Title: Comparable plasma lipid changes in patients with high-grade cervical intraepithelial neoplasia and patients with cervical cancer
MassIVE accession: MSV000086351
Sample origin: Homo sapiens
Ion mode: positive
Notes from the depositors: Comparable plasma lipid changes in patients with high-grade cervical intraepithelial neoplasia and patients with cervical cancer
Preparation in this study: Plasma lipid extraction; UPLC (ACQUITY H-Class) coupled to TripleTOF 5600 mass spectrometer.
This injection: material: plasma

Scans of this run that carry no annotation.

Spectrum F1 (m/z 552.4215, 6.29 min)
m/z: 89.058, h: 20
m/z: 535.445, h: 61
m/z: 535.455, h: 100
m/z: 552.421, h: 39
m/z: 552.428, h: 61

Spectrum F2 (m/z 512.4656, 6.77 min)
m/z: 59.060, h: 5
m/z: 495.410, h: 9
m/z: 512.471, h: 100

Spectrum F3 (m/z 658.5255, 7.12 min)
m/z: 497.380, h: 42
m/z: 497.390, h: 42
m/z: 614.848, h: 10
m/z: 641.480, h: 10
m/z: 658.528, h: 100

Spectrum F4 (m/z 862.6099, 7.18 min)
m/z: 803.091, h: 7
m/z: 804.521, h: 32
m/z: 804.529, h: 46
m/z: 804.545, h: 57
m/z: 804.561, h: 46
m/z: 804.569, h: 43
m/z: 804.589, h: 14
m/z: 862.600, h: 100
m/z: 862.613, h: 57

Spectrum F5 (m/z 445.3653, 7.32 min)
m/z: 59.063, h: 15
m/z: 221.115, h: 11
m/z: 289.284, h: 11
m/z: 341.018, h: 11
m/z: 428.392, h: 11
m/z: 429.082, h: 11
m/z: 445.363, h: 77
m/z: 445.372, h: 100

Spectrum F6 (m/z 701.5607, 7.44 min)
m/z: 161.133, h: 5
m/z: 184.063, h: 5
m/z: 672.258, h: 5
m/z: 677.510, h: 5
m/z: 701.554, h: 67
m/z: 701.562, h: 100
m/z: 701.569, h: 55

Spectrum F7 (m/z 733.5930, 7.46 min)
m/z: 671.821, h: 10
m/z: 675.510, h: 37
m/z: 675.521, h: 66
m/z: 675.536, h: 100
m/z: 675.544, h: 100
m/z: 675.551, h: 61
m/z: 675.562, h: 57
m/z: 675.569, h: 42
m/z: 733.582, h: 42
m/z: 733.594, h: 56

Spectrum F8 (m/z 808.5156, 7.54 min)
m/z: 623.770, h: 7
m/z: 750.519, h: 14
m/z: 808.508, h: 100
m/z: 808.517, h: 85
m/z: 808.525, h: 85

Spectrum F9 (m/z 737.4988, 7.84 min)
m/z: 735.230, h: 6
m/z: 737.492, h: 100
m/z: 737.500, h: 88

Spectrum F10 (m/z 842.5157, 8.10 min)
m/z: 784.543, h: 56
m/z: 784.555, h: 83
m/z: 784.563, h: 83
m/z: 784.575, h: 78
m/z: 784.587, h: 47
m/z: 842.504, h: 78
m/z: 842.512, h: 100
m/z: 842.524, h: 96

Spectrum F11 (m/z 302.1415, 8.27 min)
m/z: 80.950, h: 4
m/z: 302.142, h: 100

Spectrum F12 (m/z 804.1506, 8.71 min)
m/z: 745.547, h: 49
m/z: 746.531, h: 49
m/z: 746.558, h: 100
m/z: 746.566, h: 100
m/z: 746.578, h: 76
